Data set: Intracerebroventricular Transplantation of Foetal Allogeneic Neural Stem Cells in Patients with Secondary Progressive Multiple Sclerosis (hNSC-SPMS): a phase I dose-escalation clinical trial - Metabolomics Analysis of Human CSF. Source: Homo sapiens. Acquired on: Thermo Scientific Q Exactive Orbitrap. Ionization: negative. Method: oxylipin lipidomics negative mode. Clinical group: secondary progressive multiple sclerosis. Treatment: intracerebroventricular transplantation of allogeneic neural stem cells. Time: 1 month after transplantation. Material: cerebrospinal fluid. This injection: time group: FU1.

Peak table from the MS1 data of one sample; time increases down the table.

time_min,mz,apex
4.79,387.061,6.9e4
4.79,443.062,4.6e4
4.79,333.049,3.3e4
4.79,388.097,2.5e4
4.80,313.042,2.0e5
4.80,407.086,1.5e5
4.80,671.417,6.4e4
4.81,613.076,1.7e5
4.82,226.007,2.6e5
4.82,527.020,1.3e5
4.82,139.006,1.1e5
4.82,121.028,9.6e4
4.82,224.377,2.9e5
4.82,239.670,2.6e5
4.82,224.671,2.6e5
4.82,118.961,2.2e5
4.82,551.148,2.1e5
4.82,240.447,2.0e5
4.82,240.665,1.8e5
4.82,127.050,1.3e5
4.82,133.985,1.0e5
4.82,120.055,1.0e5
4.82,165.816,8.7e4
4.83,137.026,2.2e5
4.83,357.014,2.1e5
4.83,147.029,1.7e5
4.83,241.446,1.6e5
4.83,449.044,1.3e5
4.83,307.035,1.3e5
4.83,300.044,1.2e5
4.83,192.980,1.0e5
4.83,210.066,3.1e5
4.83,282.995,2.8e5
4.83,511.117,2.6e5
4.83,221.049,2.5e5
4.83,371.066,2.3e5
4.83,431.033,1.8e5
4.83,169.033,1.7e5
4.83,243.035,1.4e5
4.83,153.002,1.2e5
4.83,511.234,1.1e5
4.83,284.085,1.1e5
4.83,706.055,1.0e5
4.84,503.067,2.7e5
4.84,242.039,1.9e5
4.84,207.087,1.9e5
4.84,159.975,1.5e5
4.84,502.088,1.1e5
4.84,101.932,7.7e4
4.84,553.127,3.3e5
4.84,271.013,3.2e5
4.84,377.038,3.1e5
4.84,347.011,1.9e5
4.84,227.004,1.4e5
4.84,555.126,1.3e5
4.84,433.012,9.5e4
4.84,389.058,9.0e4
4.85,225.377,2.0e5
4.85,224.676,1.1e5
4.85,173.081,6.9e4
4.85,512.099,9.6e4
4.86,157.086,5.0e4
4.86,128.034,4.1e4
4.86,505.052,1.1e5
4.86,659.027,8.3e4
4.86,257.175,6.1e4
4.86,238.959,6.1e4
4.86,317.055,4.3e4
4.87,423.074,1.3e5
4.87,613.076,1.3e5
4.87,315.058,2.5e5
4.87,436.083,7.8e4
4.87,425.071,7.5e4
4.87,248.960,7.2e4
4.87,615.074,6.7e4
4.87,311.202,5.6e4
4.87,437.079,5.5e4
4.87,199.170,4.0e4
4.87,183.077,2.7e4
4.88,299.259,6.6e4
4.88,367.245,2.5e4
4.88,300.025,1.4e5
4.88,249.149,5.8e4
4.88,227.165,3.8e4
4.88,182.082,3.4e4
4.88,215.009,3.4e4
4.88,379.156,3.3e4
4.88,298.156,3.3e4
4.88,134.035,3.2e4
4.88,379.268,3.0e4
4.88,164.895,2.8e4
4.88,142.050,2.4e4
4.89,483.041,8.3e4
4.89,485.037,4.4e4
4.89,429.297,4.0e4
4.89,423.193,2.1e4
4.90,653.302,5.6e4
4.90,156.894,4.4e4
4.90,187.097,3.9e4
4.90,744.141,2.3e4
